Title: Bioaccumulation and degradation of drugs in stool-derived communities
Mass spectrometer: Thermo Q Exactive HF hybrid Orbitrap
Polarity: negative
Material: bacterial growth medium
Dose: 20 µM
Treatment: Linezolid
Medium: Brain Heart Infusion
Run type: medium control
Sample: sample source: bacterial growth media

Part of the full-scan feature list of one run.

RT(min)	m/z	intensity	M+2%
1.74	399.152	5.7e5	-
1.74	139.050	5.2e5	-
1.74	136.991	4.8e5	-
1.74	408.117	4.1e5	-
1.74	421.135	3.6e5	-
1.74	200.069	3.0e5	-
1.74	317.978	2.9e5	-
1.74	413.168	2.8e5	-
1.74	201.033	2.7e5	-
1.74	263.104	2.5e5	-
1.74	244.130	2.1e5	-
1.74	173.926	1.9e5	-
1.74	107.035	1.8e5	-
1.74	465.072	1.8e5	-
1.74	235.926	1.8e5	-
1.74	617.230	1.7e5	-
1.74	425.143	1.7e5	-
1.74	310.997	1.7e5	-
1.74	328.152	1.6e5	-
1.74	407.017	1.6e5	-
1.74	220.065	1.6e5	-
1.74	78.274	1.6e5	-
1.74	116.544	1.5e5	-
1.74	291.008	1.3e5	-
1.74	367.018	1.3e5	-
1.74	181.061	1.3e5	-
1.75	281.088	1.1e6	-
1.75	512.157	7.7e5	-
1.75	61.987	7.6e5	-
1.75	458.146	7.0e5	-
1.75	350.051	3.6e5	-
1.75	412.020	3.1e5	-
1.75	363.029	2.1e5	-
1.75	373.123	1.9e5	-
1.75	116.542	1.8e5	-
1.75	299.125	1.8e5	-
1.75	352.048	1.5e5	-
1.75	235.082	1.4e5	-
1.75	317.007	1.4e5	-
1.75	412.229	1.3e5	-
1.75	267.086	1.3e5	-
1.75	412.089	1.3e5	-
1.75	90.987	1.3e5	-
1.75	541.173	1.1e6	-
1.75	321.109	7.8e5	-
1.75	526.227	4.9e5	-
1.75	474.094	3.5e5	-
1.75	364.067	2.4e5	-
1.75	146.045	2.2e5	-
1.75	290.034	2.0e5	-
1.75	595.285	1.7e5	-
1.75	297.055	1.6e5	-
1.75	428.204	1.4e5	-
1.75	174.023	1.4e5	-
1.76	249.055	1.5e6	-
1.76	291.099	8.2e5	-
1.76	366.014	6.1e5	-
1.76	358.145	4.0e5	-
1.76	267.060	2.9e5	-
1.76	426.244	2.7e5	-
1.76	349.075	2.4e5	-
1.76	542.201	1.8e5	-
1.76	202.018	1.8e5	-
1.76	187.018	1.6e5	-
1.76	192.033	1.6e5	-
1.76	247.039	1.4e5	-
1.77	75.008	6.0e5	-
1.77	428.143	2.5e5	-
1.77	190.072	1.8e5	-
1.77	368.183	1.8e5	-
1.77	328.188	9.0e5	-
1.77	252.088	1.7e5	-
1.77	175.024	1.5e5	-
1.78	290.115	6.5e5	-
1.78	113.035	5.4e5	-
1.78	356.122	5.4e5	-
1.78	362.092	4.5e5	-
1.78	348.178	3.8e5	-
1.78	336.121	2.4e5	-
1.78	360.178	2.0e5	-
1.78	405.116	1.8e5	-
1.79	453.211	1.6e5	-
1.79	362.194	1.4e5	-
1.80	146.938	1.2e6	-
1.80	162.042	4.0e5	-
1.80	204.051	2.2e5	-
1.80	338.110	1.7e5	-
1.80	262.091	1.5e5	-
1.81	165.078	5.9e5	-
1.81	250.057	2.7e5	-
1.81	294.028	2.4e5	-
1.81	280.068	1.9e5	-
1.81	282.156	1.7e5	-
1.82	186.113	9.2e5	-
1.82	224.114	5.1e5	-
1.82	309.101	2.5e5	-
1.82	184.074	1.7e5	-
1.82	211.083	1.6e5	-
1.82	143.046	9.4e5	-
1.82	102.948	2.3e5	-
1.82	350.144	2.0e5	-
1.82	312.167	1.4e5	-
1.82	330.078	1.3e5	-
1.82	212.104	1.3e5	-
1.83	241.083	5.5e5	-
1.83	319.078	5.3e5	-
1.83	245.078	4.9e5	-
1.83	169.061	1.8e5	-
1.84	425.241	1.1e6	-
1.84	184.061	6.5e5	-
1.84	313.114	5.0e5	-
1.84	197.056	1.9e5	-
1.84	174.933	2.0e5	-
1.84	494.201	1.6e5	-
1.84	270.146	1.5e5	-
1.85	255.072	5.3e5	-
1.85	99.044	3.8e5	-
1.85	261.088	2.5e5	-
1.85	298.055	1.3e5	-
1.86	745.358	7.8e5	12
1.86	275.039	4.4e5	-
1.86	215.049	3.5e5	-
1.86	245.114	2.8e5	-
1.86	485.262	1.8e5	-
1.86	101.004	1.4e5	-
1.86	154.062	1.3e5	-
1.87	229.119	4.6e5	-
1.87	200.056	3.2e5	-
1.87	209.104	2.2e5	-
1.87	367.105	1.3e5	-
1.87	263.058	1.6e5	-
1.88	600.251	1.4e6	10
1.89	191.001	1.0e6	-
1.89	164.057	6.8e5	-
1.89	519.210	4.0e5	-
1.89	348.133	3.2e5	-
1.89	295.091	2.0e5	-
1.89	455.167	1.4e5	-
1.89	356.256	1.3e6	-
1.89	231.044	9.3e5	-
1.89	124.062	7.6e5	-
1.89	389.157	7.0e5	-
1.89	389.097	5.5e5	-
1.89	426.150	5.5e5	-
1.89	209.049	4.7e5	-
1.89	551.215	4.0e5	-
1.89	375.152	3.2e5	-
1.89	584.367	2.3e5	-
1.89	376.224	1.6e5	-
1.89	396.118	1.5e5	-
1.89	419.113	1.5e5	-
1.90	336.120	1.0e6	-
1.90	342.100	9.7e5	-
1.90	361.162	9.3e5	-
1.90	588.269	6.1e5	-
1.90	518.226	5.7e5	-
1.90	566.284	3.0e5	-
1.90	167.001	2.3e5	-
1.90	265.065	2.0e5	-
1.90	303.120	1.9e5	-
1.90	271.111	1.6e5	-
1.90	459.156	1.6e5	-
1.90	514.198	1.5e5	-
1.90	323.106	1.4e5	-
1.90	370.198	1.4e5	-
1.91	427.137	6.4e5	-
1.91	441.199	4.0e5	-
1.91	271.145	4.0e5	-
1.91	327.029	4.0e5	-
1.91	311.065	3.5e5	-
1.91	108.019	3.4e5	-
1.91	737.246	1.5e5	-
1.92	201.034	1.6e6	-
1.92	265.019	1.2e6	-
1.92	263.081	1.0e6	35
1.92	228.101	7.6e5	-
1.92	152.023	7.2e5	-
1.92	353.068	4.2e5	-
1.92	303.060	4.1e5	-
1.92	296.957	2.5e5	-
1.92	285.084	2.5e5	-
1.92	477.197	2.4e5	-
1.92	113.803	2.4e5	-
1.92	505.268	2.3e5	-
1.92	325.081	2.2e5	-
1.92	113.806	1.9e5	-
1.92	351.093	1.8e5	-
1.92	214.022	1.4e5	-
1.93	429.145	6.8e5	-
1.93	157.036	6.3e5	-
1.93	172.097	5.4e5	-
1.93	132.056	4.5e5	-
1.93	175.024	4.3e5	-
1.93	373.034	3.6e5	-
1.93	425.205	3.4e5	-
1.93	552.199	2.2e5	-
1.93	404.183	2.1e5	-
1.93	385.148	2.0e5	-
1.93	204.070	1.9e5	-
1.93	416.204	1.8e5	-
1.93	273.109	1.8e5	-
1.93	248.080	1.7e5	-
1.93	305.021	1.6e5	-
1.93	228.069	1.5e5	-
1.93	352.152	1.5e5	-
1.93	402.152	1.5e5	-
1.93	498.290	1.4e5	-
1.93	590.226	1.3e5	-
1.94	152.986	1.2e6	-
1.94	101.024	7.4e5	-
1.94	472.194	5.9e5	-
1.94	466.149	5.3e5	-
1.94	429.200	3.7e5	-
1.94	82.953	2.8e5	-
1.94	363.168	2.1e5	-
1.94	181.017	1.5e5	-
1.94	72.992	1.5e5	-
1.94	273.017	1.3e5	-
1.94	293.115	4.6e5	-
1.94	629.238	3.4e5	-
1.94	194.012	1.9e5	-
1.94	180.033	1.3e5	-
1.95	201.088	1.2e6	-
1.95	116.071	8.9e5	-
1.95	61.987	5.3e5	-
1.95	200.092	5.3e5	27
1.95	494.179	2.9e5	-
1.95	185.056	2.5e5	-
1.95	390.240	2.5e5	-
1.95	572.273	2.1e5	-
1.95	602.321	1.5e5	-
1.95	426.236	1.5e5	-
1.96	68.995	9.8e5	-
1.96	188.092	5.9e5	-
1.96	174.040	3.7e5	-
1.96	386.158	3.1e5	-
1.96	315.081	2.6e5	-
1.96	135.970	1.4e5	-
1.96	237.161	1.3e5	-
1.96	154.980	4.1e5	-
1.96	570.352	2.9e5	-
1.96	173.072	1.9e5	-
1.96	323.092	1.9e5	-
1.96	181.098	1.7e5	-
1.96	381.152	1.6e5	-
1.96	186.077	1.3e5	-
1.97	255.072	1.2e6	-
1.97	94.980	7.9e5	-
1.97	290.071	3.3e5	-
1.97	311.140	3.1e5	-
1.97	252.948	2.4e5	-
1.97	143.034	2.3e5	-
1.97	163.061	1.7e5	-
1.98	158.045	1.2e6	-
1.98	225.061	1.1e6	-
1.98	313.114	1.1e6	-
1.98	116.071	8.3e5	-
1.98	219.077	3.6e5	-
1.98	456.233	3.5e5	-
1.98	213.034	3.5e5	-
1.98	71.013	3.5e5	-
1.98	114.055	3.5e5	-
1.98	123.056	1.9e5	-
1.98	182.068	1.9e5	-
1.98	275.059	1.8e5	-
1.98	149.045	1.6e5	-
1.98	269.088	1.5e5	-
1.98	187.018	1.4e5	-
1.99	338.110	9.4e5	-
1.99	119.034	7.6e5	-
1.99	283.120	3.0e5	-
1.99	198.077	2.9e5	-
1.99	131.034	2.8e5	-
1.99	522.304	2.8e5	-
1.99	477.247	2.6e5	-
1.99	439.293	2.6e5	-
1.99	296.100	2.1e5	-
1.99	271.130	1.8e5	-
1.99	189.040	1.3e5	-
1.99	554.273	1.3e5	-
1.99	94.980	1.1e6	-
1.99	285.113	4.8e5	-
1.99	414.200	3.5e5	-
1.99	363.129	2.9e5	-
1.99	325.152	2.7e5	-
1.99	250.133	2.5e5	-
1.99	378.217	2.4e5	-
1.99	275.071	2.2e5	-
1.99	157.014	1.9e5	-
1.99	393.098	1.8e5	-
1.99	62.285	1.8e5	-
1.99	169.098	1.8e5	-
1.99	271.145	1.6e5	-
1.99	98.035	1.6e5	-
1.99	62.283	1.6e5	-
1.99	405.236	1.5e5	-
1.99	312.132	1.5e5	-
1.99	287.110	1.4e5	-
1.99	557.258	1.4e5	-
2.00	241.083	9.9e5	-
2.00	184.072	8.0e5	-
2.00	202.072	5.4e5	-
2.00	367.105	4.7e5	-
2.00	298.130	4.7e5	-
2.00	368.194	3.8e5	-
2.00	493.315	3.7e5	-
2.00	404.171	2.6e5	-
2.00	124.040	2.5e5	-
2.00	590.251	2.2e5	-
2.00	275.045	2.0e5	-
2.00	431.192	1.9e5	-
2.00	258.052	1.4e5	-
2.01	61.987	5.8e5	-
2.01	242.052	4.9e5	-
2.01	411.108	2.5e5	-
2.01	530.239	2.4e5	-
2.01	388.209	2.3e5	-
2.01	248.024	2.1e5	-
2.01	399.225	1.4e5	-
2.01	810.390	1.3e5	-
2.01	625.303	4.8e5	-
2.01	198.088	2.8e5	-
2.01	299.034	2.5e5	-
2.01	78.779	1.5e5	-
2.01	78.781	1.5e5	-
2.01	586.419	1.3e5	-
2.02	306.157	7.3e5	-
2.02	397.209	2.9e5	-
2.02	199.181	1.7e5	-
2.02	281.145	1.7e5	-
2.02	550.337	1.6e5	-
2.03	279.148	4.6e5	-
2.03	372.157	4.4e5	-
2.03	458.262	3.8e5	-
2.03	343.096	3.8e5	-
2.03	60.793	3.5e5	-
2.03	354.141	3.2e5	-
2.03	60.792	3.2e5	-
2.03	244.169	2.6e5	-
2.03	690.384	2.3e5	-
2.03	306.167	2.2e5	-
2.03	311.159	1.9e5	-
2.03	406.235	1.5e5	-
2.04	340.224	1.4e6	-
2.04	214.083	1.4e6	-
2.04	316.167	8.2e5	-
2.04	582.315	3.7e5	-
2.04	195.114	2.1e5	-
2.04	418.256	1.9e5	-
2.04	538.361	1.8e5	-
2.04	289.104	1.5e5	-
2.04	150.055	1.5e5	-
2.04	250.060	1.3e5	-
2.04	887.469	8.4e5	14
2.04	376.224	7.3e5	-
2.04	346.141	4.7e5	-
2.04	247.039	4.2e5	-
2.04	212.093	2.9e5	-
2.04	399.261	2.6e5	-
2.04	216.930	2.5e5	-
2.04	268.032	2.0e5	-
2.04	450.237	1.5e5	-
2.04	489.272	1.4e5	-
2.04	503.255	1.4e5	-
2.05	230.103	1.5e6	-
2.05	283.120	1.4e6	-
2.05	329.126	4.7e5	-
2.05	434.159	1.6e5	-
2.05	288.070	1.3e5	-
2.06	266.115	5.3e5	-
2.06	235.120	4.2e5	-
2.06	390.167	2.4e5	-
2.06	344.097	2.3e5	-
2.06	226.862	1.1e6	-
2.06	144.909	7.5e5	-
2.06	192.077	5.9e5	-
2.06	80.964	2.6e5	-
2.06	246.848	2.2e5	-
2.06	225.865	2.0e5	-
2.06	496.315	1.9e5	-
2.06	523.124	1.9e5	-
2.06	439.140	1.8e5	-
2.06	96.959	1.7e5	-
2.06	143.901	1.4e5	-
2.07	187.941	1.6e5	-
2.08	467.080	9.7e5	-
2.08	231.932	8.2e5	-
2.08	322.072	6.9e5	-
2.08	165.076	6.4e5	-
2.08	240.099	4.7e5	-
2.08	412.209	4.7e5	-
2.08	295.053	4.2e5	42
2.08	306.157	3.8e5	-
2.08	211.082	3.0e5	-
2.08	421.137	3.0e5	-
2.08	352.163	2.3e5	-
2.08	215.086	2.0e5	-
2.08	332.114	1.8e5	-
2.08	125.024	1.5e5	-
2.09	373.069	1.4e6	-
